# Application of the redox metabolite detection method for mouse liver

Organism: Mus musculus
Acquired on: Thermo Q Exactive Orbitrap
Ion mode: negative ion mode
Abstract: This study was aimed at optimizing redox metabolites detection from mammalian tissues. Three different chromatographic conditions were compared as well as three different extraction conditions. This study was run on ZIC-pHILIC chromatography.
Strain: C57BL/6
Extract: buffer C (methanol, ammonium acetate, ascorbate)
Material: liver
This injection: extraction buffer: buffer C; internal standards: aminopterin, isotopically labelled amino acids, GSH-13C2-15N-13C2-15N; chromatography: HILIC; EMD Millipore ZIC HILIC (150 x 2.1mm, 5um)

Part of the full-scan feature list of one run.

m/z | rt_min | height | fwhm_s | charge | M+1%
843.523 | 1.74 | 6.4e4 | 8 | - | -
618.480 | 1.74 | 4.2e4 | 9 | 1 | 48
830.502 | 1.74 | 4.1e4 | 6 | 1 | 74
463.264 | 1.74 | 3.6e4 | 4 | - | -
797.539 | 1.74 | 3.5e4 | 6 | - | -
462.257 | 1.76 | 8.1e4 | 5 | 2 | 45
402.745 | 1.76 | 5.6e4 | 7 | 2 | 65
604.462 | 1.76 | 3.5e4 | 9 | 1 | 51
833.522 | 1.76 | 1.4e5 | 9 | - | -
736.523 | 1.76 | 1.1e5 | 9 | 1 | 54
416.761 | 1.76 | 8.8e4 | 9 | 2 | 41
795.522 | 1.76 | 7.1e4 | 9 | 1 | 79
832.515 | 1.76 | 5.7e4 | 6 | - | -
390.746 | 1.76 | 4.9e4 | 9 | 2 | 63
574.452 | 1.76 | 4.6e4 | 9 | 1 | 26
881.524 | 1.76 | 4.4e4 | 6 | - | -
743.490 | 1.76 | 4.3e4 | 7 | - | -
855.508 | 1.76 | 4.2e4 | 10 | - | -
653.517 | 1.76 | 3.4e4 | 7 | 1 | 43
655.533 | 1.76 | 3.2e4 | 7 | 1 | 27
489.278 | 1.76 | 3.0e4 | 7 | - | -
321.211 | 1.76 | 2.9e4 | 16 | - | -
98.396 | 1.76 | 2.4e4 | 6 | - | -
871.544 | 1.76 | 2.2e4 | 6 | - | -
588.467 | 1.76 | 2.1e4 | 9 | 1 | 61
498.930 | 1.78 | 6.8e4 | 7 | - | -
602.447 | 1.78 | 2.4e4 | 9 | - | -
459.294 | 1.79 | 1.5e5 | 7 | 1 | 34
311.296 | 1.79 | 6.1e4 | 17 | 1 | 35
405.263 | 1.79 | 5.3e4 | 6 | 2 | 28
791.546 | 1.79 | 4.8e4 | 9 | - | -
421.227 | 1.79 | 4.1e4 | 13 | - | -
473.283 | 1.79 | 3.2e4 | 6 | - | -
365.343 | 1.79 | 3.2e4 | 6 | - | -
473.310 | 1.79 | 2.9e4 | 6 | - | -
84.725 | 1.79 | 2.8e4 | 10 | - | -
335.296 | 1.79 | 2.1e4 | 7 | - | -
760.497 | 1.81 | 1.0e5 | 13 | 1 | 65
357.280 | 1.81 | 6.5e4 | 7 | - | -
780.558 | 1.81 | 4.8e4 | 7 | - | -
339.327 | 1.81 | 4.0e4 | 10 | - | -
946.363 | 1.81 | 3.9e4 | 6 | - | -
712.496 | 1.81 | 3.8e4 | 12 | - | -
84.726 | 1.81 | 3.5e4 | 13 | - | -
93.019 | 1.81 | 3.4e4 | 25 | - | -
945.361 | 1.81 | 3.0e4 | 6 | - | -
331.265 | 1.83 | 1.1e5 | 10 | - | -
337.311 | 1.83 | 6.0e4 | 9 | 1 | 10
355.265 | 1.83 | 5.1e4 | 9 | - | -
429.374 | 1.83 | 3.0e4 | 10 | - | -
381.232 | 1.83 | 2.1e4 | 10 | - | -
789.530 | 1.84 | 1.6e5 | 15 | 1 | 73
555.274 | 1.84 | 1.5e5 | 11 | 1 | 39
509.289 | 1.84 | 1.1e5 | 10 | 1 | 36
432.222 | 1.84 | 1.0e5 | 10 | 1 | 28
536.505 | 1.84 | 9.5e4 | 8 | 1 | 46
96.287 | 1.84 | 7.2e4 | 15 | - | -
804.557 | 1.84 | 7.1e4 | 13 | - | -
719.468 | 1.84 | 6.1e4 | 16 | - | -
721.484 | 1.84 | 5.7e4 | 19 | - | -
207.139 | 1.84 | 4.2e4 | 105 | - | -
153.992 | 1.84 | 4.0e4 | 31 | - | -
295.265 | 1.84 | 4.0e4 | 12 | - | -
806.561 | 1.84 | 3.5e4 | 10 | - | -
167.038 | 1.84 | 3.2e4 | 10 | - | -
298.047 | 1.84 | 2.8e4 | 10 | - | -
375.182 | 1.84 | 2.6e4 | 10 | - | -
267.144 | 1.84 | 2.5e4 | 15 | - | -
693.453 | 1.84 | 2.4e4 | 10 | - | -
93.731 | 1.84 | 2.3e4 | 12 | - | -
262.153 | 1.84 | 2.2e4 | 6 | - | -
307.264 | 1.86 | 1.9e5 | 10 | 1 | 26
697.485 | 1.86 | 1.2e5 | 18 | 1 | 70
279.247 | 1.86 | 2.5e4 | 7 | - | -
297.280 | 1.86 | 2.4e4 | 18 | - | -
714.512 | 1.86 | 1.9e5 | 18 | 1 | 42
864.546 | 1.86 | 1.4e5 | 13 | 1 | 52
736.495 | 1.86 | 1.2e5 | 18 | 1 | 49
377.197 | 1.86 | 1.0e5 | 9 | 1 | 26
890.560 | 1.86 | 9.3e4 | 15 | 1 | 55
756.559 | 1.86 | 9.1e4 | 18 | 1 | 49
695.469 | 1.86 | 7.2e4 | 16 | 1 | 54
93.621 | 1.86 | 6.4e4 | 18 | - | -
347.187 | 1.86 | 5.5e4 | 9 | - | -
96.285 | 1.86 | 4.9e4 | 16 | - | -
415.249 | 1.86 | 4.9e4 | 9 | 1 | 14
353.201 | 1.86 | 4.6e4 | 10 | 1 | 9
285.222 | 1.86 | 4.5e4 | 10 | - | -
268.236 | 1.86 | 4.3e4 | 13 | - | -
723.498 | 1.86 | 4.2e4 | 12 | - | -
298.156 | 1.86 | 3.9e4 | 22 | - | -
321.220 | 1.86 | 3.6e4 | 11 | - | -
332.268 | 1.86 | 3.5e4 | 10 | - | -
96.399 | 1.86 | 3.3e4 | 16 | - | -
93.732 | 1.86 | 3.3e4 | 10 | - | -
531.272 | 1.86 | 3.0e4 | 12 | - | -
400.217 | 1.86 | 3.0e4 | 12 | - | -
91.177 | 1.86 | 2.8e4 | 6 | - | -
241.056 | 1.86 | 2.8e4 | 6 | - | -
96.397 | 1.86 | 2.5e4 | 13 | - | -
333.154 | 1.86 | 2.3e4 | 9 | - | -
97.030 | 1.86 | 2.3e4 | 7 | - | -
363.182 | 1.88 | 6.0e4 | 12 | - | -
315.233 | 1.88 | 2.9e4 | 9 | - | -
435.958 | 1.88 | 2.2e4 | 6 | - | -
848.601 | 1.89 | 9.3e4 | 45 | - | -
90.952 | 1.89 | 8.8e4 | 24 | - | -
114.936 | 1.89 | 6.1e4 | 61 | - | -
309.223 | 1.89 | 5.2e4 | 10 | - | -
93.619 | 1.89 | 4.9e4 | 18 | - | -
91.064 | 1.89 | 4.2e4 | 22 | - | -
346.170 | 1.89 | 3.7e4 | 10 | - | -
333.171 | 1.89 | 3.6e4 | 4 | - | -
814.529 | 1.89 | 3.2e4 | 9 | - | -
726.513 | 1.89 | 3.2e4 | 18 | - | -
832.576 | 1.89 | 3.1e4 | 12 | - | -
299.259 | 1.89 | 2.8e4 | 15 | - | -
361.202 | 1.89 | 2.8e4 | 9 | - | -
275.202 | 1.89 | 2.7e4 | 10 | - | -
291.124 | 1.89 | 2.7e4 | 13 | - | -
402.232 | 1.89 | 2.6e4 | 12 | - | -
213.143 | 1.89 | 2.5e4 | 7 | - | -
359.281 | 1.89 | 2.5e4 | 9 | - | -
669.452 | 1.89 | 2.4e4 | 18 | - | -
93.844 | 1.89 | 2.3e4 | 7 | - | -
391.177 | 1.89 | 2.2e4 | 4 | - | -
365.198 | 1.89 | 2.2e4 | 10 | - | -
313.078 | 1.91 | 6.1e4 | 15 | - | -
671.468 | 1.91 | 1.5e5 | 22 | 1 | 39
223.028 | 1.91 | 1.3e5 | 40 | - | -
251.202 | 1.91 | 8.9e4 | 7 | - | -
507.273 | 1.91 | 7.7e4 | 10 | 1 | 27
741.530 | 1.91 | 6.8e4 | 18 | - | -
297.244 | 1.91 | 6.7e4 | 16 | 1 | 31
699.500 | 1.91 | 6.6e4 | 24 | 1 | 53
673.485 | 1.91 | 5.8e4 | 28 | - | -
742.541 | 1.91 | 5.5e4 | 18 | - | -
476.248 | 1.91 | 3.4e4 | 12 | - | -
116.934 | 1.91 | 3.1e4 | 82 | - | -
483.273 | 1.91 | 2.8e4 | 12 | - | -
344.154 | 1.91 | 2.5e4 | 9 | - | -
397.227 | 1.91 | 2.4e4 | 16 | - | -
199.098 | 1.91 | 2.3e4 | 6 | - | -
315.197 | 1.91 | 2.1e4 | 6 | - | -
395.209 | 1.91 | 2.1e4 | 6 | - | -
330.175 | 1.93 | 2.5e4 | 7 | - | -
251.129 | 1.93 | 2.4e4 | 10 | - | -
90.954 | 1.94 | 1.1e5 | 24 | - | -
225.186 | 1.94 | 9.2e4 | 17 | - | -
255.244 | 1.94 | 7.1e4 | 9 | - | -
236.096 | 1.94 | 6.6e4 | 8 | - | -
393.193 | 1.94 | 6.2e4 | 10 | 1 | 13
91.065 | 1.94 | 5.2e4 | 19 | - | -
896.601 | 1.94 | 5.2e4 | 21 | - | -
237.186 | 1.94 | 4.2e4 | 6 | - | -
255.251 | 1.94 | 4.0e4 | 7 | - | -
722.489 | 1.94 | 3.2e4 | 13 | - | -
483.312 | 1.94 | 2.9e4 | 6 | - | -
240.059 | 1.94 | 2.9e4 | 15 | - | -
379.213 | 1.94 | 2.1e4 | 10 | - | -
372.186 | 1.96 | 3.5e4 | 9 | - | -
271.207 | 1.96 | 3.3e4 | 9 | - | -
248.080 | 1.96 | 2.5e4 | 9 | - | -
763.566 | 1.96 | 1.4e5 | 33 | 1 | 57
621.305 | 1.96 | 1.1e5 | 13 | 1 | 35
794.559 | 1.96 | 9.1e4 | 43 | 1 | 58
298.979 | 1.96 | 7.1e4 | 9 | - | -
269.212 | 1.96 | 4.7e4 | 16 | - | -
494.295 | 1.96 | 3.9e4 | 10 | - | -
791.541 | 1.96 | 3.9e4 | 7 | - | -
300.976 | 1.96 | 3.9e4 | 6 | - | -
271.228 | 1.96 | 3.7e4 | 17 | - | -
474.690 | 1.96 | 3.4e4 | 10 | 2 | 58
643.292 | 1.96 | 2.6e4 | 13 | - | -
283.191 | 1.96 | 2.4e4 | 12 | - | -
96.985 | 1.96 | 2.4e4 | 7 | - | -
390.240 | 1.96 | 2.2e4 | 9 | - | -
221.155 | 1.96 | 2.1e4 | 6 | - | -
524.299 | 1.98 | 1.2e5 | 12 | 1 | 25
295.228 | 1.98 | 3.0e4 | 19 | - | -
251.165 | 1.98 | 2.4e4 | 7 | - | -
568.269 | 1.99 | 1.3e5 | 13 | 1 | 37
544.268 | 1.99 | 1.2e5 | 12 | 1 | 40
223.170 | 1.99 | 6.0e4 | 7 | - | -
597.306 | 1.99 | 5.3e4 | 12 | 1 | 35
220.147 | 1.99 | 4.7e4 | 12 | - | -
194.082 | 1.99 | 4.2e4 | 64 | - | -
280.059 | 1.99 | 3.9e4 | 17 | - | -
153.997 | 1.99 | 3.6e4 | 9 | - | -
223.134 | 1.99 | 3.1e4 | 4 | - | -
111.045 | 1.99 | 3.1e4 | 13 | - | -
241.181 | 1.99 | 2.8e4 | 12 | - | -
330.636 | 1.99 | 2.7e4 | 6 | - | -
241.057 | 1.99 | 2.6e4 | 9 | - | -
180.989 | 1.99 | 2.6e4 | 30 | - | -
299.202 | 1.99 | 2.5e4 | 9 | - | -
616.473 | 1.99 | 2.4e4 | 27 | - | -
249.171 | 1.99 | 2.3e4 | 3 | - | -
225.150 | 1.99 | 2.2e4 | 6 | - | -
377.071 | 2.01 | 1.6e5 | 9 | 1 | 21
